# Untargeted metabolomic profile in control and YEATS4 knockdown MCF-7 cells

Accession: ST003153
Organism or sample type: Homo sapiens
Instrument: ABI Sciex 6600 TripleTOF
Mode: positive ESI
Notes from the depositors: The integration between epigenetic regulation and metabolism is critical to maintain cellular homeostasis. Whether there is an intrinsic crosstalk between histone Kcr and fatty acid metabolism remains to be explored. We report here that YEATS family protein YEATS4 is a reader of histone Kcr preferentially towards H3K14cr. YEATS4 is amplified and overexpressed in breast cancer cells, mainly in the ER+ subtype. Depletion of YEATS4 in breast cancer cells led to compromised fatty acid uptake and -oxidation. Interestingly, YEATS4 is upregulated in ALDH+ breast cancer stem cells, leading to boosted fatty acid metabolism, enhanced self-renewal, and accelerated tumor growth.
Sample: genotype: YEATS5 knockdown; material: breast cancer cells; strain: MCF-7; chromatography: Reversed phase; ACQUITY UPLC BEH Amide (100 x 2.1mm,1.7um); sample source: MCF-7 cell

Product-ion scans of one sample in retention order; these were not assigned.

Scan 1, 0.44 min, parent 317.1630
40.0073 25
55.0187 25
57.0755 75
76.0463 25
85.0095 25
95.0589 25
101.9554 25
109.0669 25
119.0900 50
121.0704 25
147.0865 100
149.1028 100
162.1097 25
205.0288 100

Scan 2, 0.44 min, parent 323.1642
55.0479 33
57.0352 33
67.0541 33
69.0715 33
73.0421 67
79.0535 67
81.0730 100
95.0877 100
97.1046 67
105.0709 67
107.0858 67
111.0869 67
189.1650 67
223.9959 67

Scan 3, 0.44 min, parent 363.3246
43.0203 25
45.0344 75
46.9856 25
57.0713 75
59.0242 25
71.0903 25
85.1067 25
89.0619 100
97.1004 25
99.1189 25
113.1150 25
123.0641 25
133.0885 50
137.0870 25

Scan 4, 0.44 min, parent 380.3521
41.0523 7
45.0344 41
57.0734 20
58.9023 7
60.0446 7
71.0903 13
73.0661 7
85.0990 20
88.0515 7
89.0619 100
91.0745 7
107.0756 13
133.0934 33
177.1219 13

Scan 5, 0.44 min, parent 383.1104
197.0703 4
261.0323 100
273.1029 9
289.0669 13
355.0801 12
383.1144 34

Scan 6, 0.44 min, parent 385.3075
141.0713 12
261.0323 62
262.0346 18
263.0229 100
273.1053 12
274.1049 18
289.0526 12
289.1864 12
291.0679 12
302.1454 12
355.0721 18
357.0850 12
383.1227 34
385.3127 18

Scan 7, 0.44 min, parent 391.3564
45.0353 5
57.0702 5
71.0856 14
89.0619 5
123.0828 5
149.0273 100
150.9188 5
167.0423 5
169.0719 5
213.0320 5
253.2106 5
271.2227 5
385.1279 14

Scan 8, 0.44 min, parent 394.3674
45.0353 25
63.0031 25
67.0334 25
71.0856 50
72.0462 25
78.9598 25
79.0973 25
85.0977 25
89.0619 75
109.0992 25
113.0642 50
131.0873 50
143.0646 25
149.0291 100

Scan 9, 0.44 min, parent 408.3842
45.0334 75
57.0745 25
58.0779 25
67.9374 25
71.0856 50
83.0937 25
85.0679 25
89.0632 100
90.0607 25
91.0705 25
97.0991 25
133.0901 50
195.1279 50
225.1205 50

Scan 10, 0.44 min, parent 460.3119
45.0353 26
57.0723 10
71.0903 15
83.0872 10
85.1029 10
89.0632 91
99.1189 10
107.0727 21
133.0901 61
151.1018 15
177.1182 26
195.1279 100
257.2564 29
363.3210 65

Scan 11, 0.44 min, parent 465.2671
53.9709 5
73.8865 5
118.0356 5
133.0917 9
152.8691 5
168.9659 5
186.8219 5
195.1259 9
207.2241 5
257.2542 5
285.2327 5
344.0212 9
363.3156 18
385.3099 100

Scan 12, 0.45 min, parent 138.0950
41.0009 43
41.9876 43
52.9816 50
77.0068 50
79.0475 100
81.0529 50
92.0437 50
93.0252 50
95.0557 50
109.1141 50
111.0589 50
121.0252 50
122.0508 50
123.0199 50

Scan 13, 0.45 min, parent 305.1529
46.9664 50
57.0129 50
71.0524 50
78.9860 50
95.0850 50
97.0658 100
112.0994 50
114.0646 100
118.9688 50
123.1264 50
130.0034 50
138.0942 50
167.8389 50
168.9714 50

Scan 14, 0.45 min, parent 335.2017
55.0573 47
57.0745 31
67.0541 63
69.0738 31
71.0512 47
81.0718 79
83.0872 100
87.0456 31
93.0717 31
95.0863 79
97.0658 31
107.0901 47
109.1065 47
121.1044 47

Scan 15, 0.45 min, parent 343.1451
70.0761 50
71.0429 50
76.0401 50
78.0459 50
93.0567 50
136.0638 50
136.9998 50
139.1217 100
145.9773 50
148.9879 50
192.9940 50
216.2109 50
225.0995 50
228.1226 50

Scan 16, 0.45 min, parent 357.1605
67.0127 33
79.9985 67
89.0208 33
101.0676 33
106.9070 100
107.0494 67
113.9506 33
119.8672 33
136.0622 67
157.1735 33
200.9422 33
204.0279 33
211.1593 33
223.9833 67

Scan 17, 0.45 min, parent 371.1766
50.9731 11
55.0552 22
57.0713 22
71.0867 34
73.0493 22
81.0705 22
101.0591 56
111.0484 80
129.0565 100
261.0391 22
263.0297 56
267.0151 22
273.1006 22
290.1096 22

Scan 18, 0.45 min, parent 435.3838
45.0344 100
51.9186 50
66.9115 50
71.0891 50
89.0619 100
91.0557 50
98.9888 50
106.9331 50
129.0581 50
172.9626 50
207.1088 50
244.0193 50
263.0206 50
346.9678 100

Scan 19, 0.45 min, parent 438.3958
45.0353 100
46.9413 50
51.9865 50
57.0745 50
69.9620 50
71.0891 50
85.1106 50
87.9513 50
89.0672 100
91.9619 50
99.1230 50
130.1044 50
133.0901 50
221.1487 100

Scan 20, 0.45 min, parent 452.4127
57.0723 40
71.0856 40
85.1016 20
89.0619 100
97.1032 20
99.1189 20
102.1257 20
105.9804 20
111.1210 20
113.1255 20
117.0513 20
133.0966 40
136.0687 40
239.1569 40

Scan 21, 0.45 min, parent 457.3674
44.0188 25
71.0915 25
86.0989 25
103.0025 25
103.1309 25
110.0245 25
133.0885 50
183.0245 25
183.9459 25
264.0381 25
287.1966 25
312.9971 25
330.3267 25
457.3623 100

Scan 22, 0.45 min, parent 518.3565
55.0156 20
63.0053 20
83.0655 20
89.0606 60
123.1202 40
133.0901 60
159.0661 80
177.1125 40
239.1547 40
271.2666 40
314.1095 40
381.3203 100
421.3662 100
457.3743 40

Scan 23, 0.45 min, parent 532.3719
55.0187 36
57.0702 36
89.0606 60
97.0464 24
111.1210 24
133.0885 60
141.1664 24
143.0209 86
161.0343 24
177.1144 24
239.1591 36
329.2318 36
346.2326 24
435.3859 100

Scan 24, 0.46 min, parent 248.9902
44.0186 50
48.9227 50
62.9795 100
82.8787 50
103.1214 50
107.9852 50
125.9267 50
129.0238 50
144.9992 50
161.0371 50
164.8273 43
184.1575 50
215.1463 50
238.0729 50

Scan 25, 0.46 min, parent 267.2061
40.9614 40
61.0562 20
67.0438 20
73.1070 20
81.0528 20
85.0627 20
98.9888 80
105.0436 20
109.1080 20
111.0158 20
123.1218 20
125.0740 20
196.9737 60
223.9812 100

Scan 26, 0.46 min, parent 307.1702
55.0552 47
57.0341 18
67.0541 23
69.0715 100
71.0488 19
81.0705 30
83.0872 38
93.0717 34
95.0877 66
97.1018 18
101.0605 15
109.1051 29
121.1044 19
135.1179 19

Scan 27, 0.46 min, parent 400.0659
67.0587 22
69.0680 22
71.0465 11
81.0718 11
83.0885 11
85.0653 11
95.0863 22
108.9055 22
136.0638 100
306.0249 33
331.8866 44
358.8931 22
359.8922 22
400.0695 44

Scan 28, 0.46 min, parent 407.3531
57.0713 100
85.1041 50
89.0606 100
93.0798 50
111.0380 50
113.1195 50
120.8679 50
124.0670 50
125.9810 50
135.0493 50
149.1406 50
164.9799 50
203.1116 50
221.1215 50

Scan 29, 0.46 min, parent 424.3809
45.0344 36
57.0702 36
73.0673 36
81.1110 18
85.1041 54
85.9698 18
89.0646 97
97.0991 18
99.1161 36
113.1374 36
125.1102 18
133.0885 100
239.1591 54
240.7548 36

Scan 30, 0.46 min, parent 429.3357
58.9174 50
71.0844 50
85.1054 50
98.1349 50
120.0720 50
155.0365 50
165.1243 50
185.0435 50
188.8443 100
215.0325 50
228.0038 50
236.7376 50
254.2515 50
263.2714 50

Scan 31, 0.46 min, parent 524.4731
64.0088 50
72.9208 50
87.9909 100
133.0836 50
170.8748 50
193.8696 50
232.0471 50
242.9338 50
269.8542 50
283.1904 50
295.1992 50
304.0710 50
305.0324 50
317.2457 100

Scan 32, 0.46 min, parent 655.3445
53.0272 2
84.9292 2
119.0516 5
149.1869 2
165.0142 2
175.0258 2
181.0318 2
196.7903 2
369.1923 5
382.6579 5
543.2179 15
599.2753 36
638.1499 5
655.3478 100

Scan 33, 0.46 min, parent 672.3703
543.2212 7
599.2994 16
655.3442 100

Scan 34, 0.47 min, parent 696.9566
49.9836 25
109.8653 25
132.0577 25
138.0397 25
140.1281 25
167.8079 25
190.8717 25
215.1067 25
236.9387 25
254.8300 25
307.8493 25
473.9809 50
655.3442 100
669.9523 100

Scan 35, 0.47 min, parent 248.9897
40.9811 20
43.9524 20
52.0447 20
59.0437 20
62.9773 100
69.0068 20
110.0526 20
129.0254 20
153.0755 20
164.9266 17
165.9116 17
189.1453 20
203.1486 20
233.9107 20

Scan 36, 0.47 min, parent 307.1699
55.0562 60
57.0713 53
67.0576 28
69.0715 100
71.0500 28
81.0718 38
83.0847 36
85.0704 28
95.0877 69
101.0591 28
107.0901 22
109.1036 35
121.1060 28
149.1389 22

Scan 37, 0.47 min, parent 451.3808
50.0274 50
57.0691 50
69.0750 100
75.9544 50
81.0692 50
83.0475 50
84.0946 50
89.0632 50
95.0863 100
99.0797 50
107.0872 50
119.8811 50
120.0104 50
123.1140 50

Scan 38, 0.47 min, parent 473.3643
56.9185 12
99.0475 12
113.1314 12
129.0613 12
149.0376 12
156.0321 12
219.1115 12
251.9553 12
316.1727 12
328.3170 12
366.7417 12
419.9538 61
446.9717 72
473.3600 100

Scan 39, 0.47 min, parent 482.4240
89.0659 33
120.9143 33
133.0853 33
177.1107 33
223.9875 67
277.1310 33
280.0302 33
283.1431 33
341.2740 33
359.2020 67
362.2048 33
377.2149 33
473.3600 67
474.9728 100

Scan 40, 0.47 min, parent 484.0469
65.0939 7
102.9426 7
137.0179 7
139.0007 21
141.0112 14
150.8221 7
174.9756 7
220.1362 7
238.1235 7
283.1975 7
302.0184 21
303.0035 100
314.7001 7
484.0419 36

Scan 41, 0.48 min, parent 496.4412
71.0879 33
72.9328 33
73.0685 33
89.0593 100
99.1189 67
111.1225 33
115.0770 33
122.1087 33
133.0917 100
141.1681 33
177.1238 67
192.1066 33
225.8275 33
303.0035 67

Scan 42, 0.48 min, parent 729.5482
45.0401 5
107.0509 5
145.0821 5
186.8468 5
197.2262 5
254.1753 5
265.2498 5
405.3263 5
415.1866 5
433.1630 5
455.3538 5
563.2589 11
575.5291 100
729.5507 11

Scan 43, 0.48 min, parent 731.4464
121.1013 4
136.0704 4
141.0646 4
147.0865 4
149.0582 4
161.1574 4
163.1151 4
240.8551 8
294.2414 8
385.3017 13
386.2844 17
575.5291 28
577.5504 53
731.4423 100

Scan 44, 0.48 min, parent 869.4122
119.0884 4
277.1731 1
341.1469 1
365.2388 1
380.2179 1
395.2436 3
459.2246 2
539.1998 1
577.5504 2
673.2629 1
731.4460 2
751.3287 7
791.3402 2
869.4101 100

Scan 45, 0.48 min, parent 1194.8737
459.2126 1
606.9684 1
633.2495 1
729.2888 1
731.4612 1
751.3441 1
785.3779 1
787.5140 1
841.4440 2
869.4059 14
897.5135 2
953.5851 2
1009.6669 1
1194.8748 100

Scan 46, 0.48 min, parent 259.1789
57.0672 63
69.0664 16
101.0554 16
111.1137 16
133.0615 16
159.0389 16
171.1989 14
173.8180 14
176.1771 14
176.8978 14
188.0742 63
203.0945 100
231.1570 16
245.8018 16

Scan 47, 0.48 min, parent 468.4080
57.0702 40
71.0879 40
73.0685 20
76.9078 20
81.0730 20
85.1041 40
89.0619 80
111.1225 20
113.1359 20
117.0909 40
127.1525 20
133.0869 100
177.1144 40
345.1873 60

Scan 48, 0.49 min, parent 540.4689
69.0738 40
71.0879 40
73.0517 20
85.1016 20
89.0593 100
99.1258 20
108.9495 20
111.1195 20
133.0901 40
177.1163 40
239.1591 40
241.2588 40
285.0619 40
523.4468 40

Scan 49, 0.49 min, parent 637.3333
525.2070 8
581.2614 80
637.3301 100

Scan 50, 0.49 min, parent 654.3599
581.2682 41
637.3372 100

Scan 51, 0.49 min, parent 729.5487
525.2103 5
575.5258 46
581.2479 20
637.3336 100

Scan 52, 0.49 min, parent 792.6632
47.9753 5
52.9485 5
62.9016 5
125.9084 5
130.1621 9
135.9933 5
219.1781 100
282.0918 5
351.2821 9
471.4784 9
513.4056 9
569.4562 23
575.5156 19
792.6652 73

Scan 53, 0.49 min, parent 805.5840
187.1601 9
203.1837 9
207.0279 9
213.0012 9
215.0346 9
219.1968 9
285.2636 9
311.2541 17
339.3115 17
460.2944 17
569.4764 26
651.5541 100
788.5476 26
792.6573 34

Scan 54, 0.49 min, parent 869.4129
119.0884 1
341.1391 1
365.2442 1
395.2408 2
459.2246 1
633.2388 2
673.2703 1
751.3248 4
791.3481 2
866.7104 1
869.4101 100

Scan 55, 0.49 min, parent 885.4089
767.3224 3
807.3527 2
869.4142 8
885.4120 100

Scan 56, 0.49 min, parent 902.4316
885.4078 100

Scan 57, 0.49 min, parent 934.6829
527.3220 6
583.4014 5
637.3230 8
693.3907 16
731.4537 8
749.4615 42
787.5179 5
805.5248 16
807.3607 5
861.5959 6
885.4037 100
902.3914 14
934.6800 65

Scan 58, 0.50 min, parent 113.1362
40.0491 43
40.9281 43
41.0369 43
42.0250 50
43.0275 100
44.0382 50
44.9559 43
46.9641 43
49.9980 43
50.8993 43
54.0311 50
56.0484 50
67.0308 50
84.0753 50

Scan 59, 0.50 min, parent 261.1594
57.0713 100
60.0468 50
62.8905 50
70.0043 50
82.1051 50
105.0724 100
118.9612 50
121.0441 50
123.9762 50
135.0901 50
139.0886 50
141.0679 50
144.0885 50
149.0342 50

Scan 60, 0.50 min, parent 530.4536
57.0713 4
71.0891 8
149.0308 100
530.4538 85

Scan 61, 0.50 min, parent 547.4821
530.4538 100

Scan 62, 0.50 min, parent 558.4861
292.2127 4
530.4570 81
558.4827 100

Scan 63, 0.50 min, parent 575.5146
558.4860 100

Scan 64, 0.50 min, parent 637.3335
525.2070 7
558.4860 100
581.2648 88
637.3336 98

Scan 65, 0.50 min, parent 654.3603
581.2682 26
637.3301 100

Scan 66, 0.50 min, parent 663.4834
495.2807 26
551.3517 72
607.4117 100
637.3265 22
663.4822 76

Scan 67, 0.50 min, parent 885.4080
91.0557 1
119.0900 1
290.9576 1
439.2211 1
495.2807 1
551.3484 4
607.4117 9
649.2388 2
663.4713 3
767.3185 4
807.3727 2
882.6625 1
885.4120 100

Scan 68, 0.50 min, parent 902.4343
885.4120 100

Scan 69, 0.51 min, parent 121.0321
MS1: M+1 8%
41.0415 7
41.9167 7
43.0590 8
50.9570 7
53.0027 7
54.0132 7
56.9853 7
58.9303 7
65.0405 100
81.0464 8
81.8950 8
100.9503 8
111.1254 8
121.0302 17

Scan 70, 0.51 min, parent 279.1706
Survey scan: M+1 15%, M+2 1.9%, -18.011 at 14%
57.0712 10
149.0290 100

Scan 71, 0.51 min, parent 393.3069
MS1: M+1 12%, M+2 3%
376.2738 100

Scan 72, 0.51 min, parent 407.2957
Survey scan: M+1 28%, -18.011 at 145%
57.0712 5
69.0714 12
71.0879 7
111.1180 6
149.0290 100
376.2738 11

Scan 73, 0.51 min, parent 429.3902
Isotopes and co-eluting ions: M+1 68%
57.0712 8
69.0726 8
71.0855 12
119.0899 4
149.0273 100
163.1151 10
165.0972 36
167.0387 6
177.0938 5
205.1314 5
301.1471 5
412.2281 9
429.3864 9

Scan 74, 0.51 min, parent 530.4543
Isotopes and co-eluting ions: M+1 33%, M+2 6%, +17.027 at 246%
218.1349 1
292.2127 5
429.2786 1
447.3818 1
456.3950 1
512.4380 2
530.4538 100

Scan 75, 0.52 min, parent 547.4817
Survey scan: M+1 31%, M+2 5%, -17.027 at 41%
530.4570 100

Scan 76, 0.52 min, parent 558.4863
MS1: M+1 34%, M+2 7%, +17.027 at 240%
530.4538 100
558.4860 28

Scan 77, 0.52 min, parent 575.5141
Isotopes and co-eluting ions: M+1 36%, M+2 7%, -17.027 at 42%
558.4860 100

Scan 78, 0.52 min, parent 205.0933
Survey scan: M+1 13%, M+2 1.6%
49.8963 100
62.0087 100
71.0430 100
75.8883 100
79.0448 100
87.0483 100
101.9257 100
108.0303 100
109.0523 100
146.0606 100
149.0240 100
174.7993 100
178.8884 100
183.0647 100

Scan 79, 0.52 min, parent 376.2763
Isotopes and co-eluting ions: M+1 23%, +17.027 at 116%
57.0713 19
209.1364 23
218.1372 4
275.1881 9
292.2154 39
293.1988 55
302.1995 100
358.2628 11

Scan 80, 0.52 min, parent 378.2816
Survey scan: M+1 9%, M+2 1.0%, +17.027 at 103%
292.2154 7
293.2012 6
302.1995 10
376.2742 100
378.2805 53

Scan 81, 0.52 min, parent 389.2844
69.0704 7
149.0292 14
295.2092 5
304.2086 6
378.2805 100

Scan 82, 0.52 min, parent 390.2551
41.0397 7
57.0713 100
69.0704 5
71.0868 7
149.0275 10
209.1364 5
222.1260 5
306.1998 72

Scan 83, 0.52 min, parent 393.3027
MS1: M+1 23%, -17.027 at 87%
57.0724 4
209.1364 6
292.2154 10
293.1988 21
302.1995 32
358.2628 7
376.2742 100
377.2699 5

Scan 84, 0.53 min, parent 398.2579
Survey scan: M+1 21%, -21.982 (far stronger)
302.1995 6
376.2769 100
398.2589 56

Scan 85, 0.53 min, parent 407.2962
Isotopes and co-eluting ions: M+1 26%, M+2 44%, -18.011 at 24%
149.0292 21
376.2715 5
390.2891 18
398.2589 100

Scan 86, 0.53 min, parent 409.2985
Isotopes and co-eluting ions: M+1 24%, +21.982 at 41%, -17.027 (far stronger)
57.0713 16
207.1252 8
308.2073 100
374.2596 48
392.2712 32

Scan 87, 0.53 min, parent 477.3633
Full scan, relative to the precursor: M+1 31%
60.0458 100
102.0932 68
308.2098 16
374.2487 7
376.2796 30
392.2712 5

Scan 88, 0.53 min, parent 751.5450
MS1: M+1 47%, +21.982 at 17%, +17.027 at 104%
376.2742 100

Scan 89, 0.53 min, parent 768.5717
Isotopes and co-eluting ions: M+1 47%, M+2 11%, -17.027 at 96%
376.2742 100
393.3018 31

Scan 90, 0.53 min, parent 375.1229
41.0406 8
57.0713 62
190.1193 7
206.1434 6
207.1494 24
234.1372 7
259.1537 6
274.1842 4
291.2097 100
318.1954 8
332.2532 6

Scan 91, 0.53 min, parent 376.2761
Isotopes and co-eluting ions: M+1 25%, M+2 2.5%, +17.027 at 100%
57.0713 24
209.1364 31
218.1372 5
275.1858 11
292.2130 49
293.1988 60
302.1995 100
358.2628 12
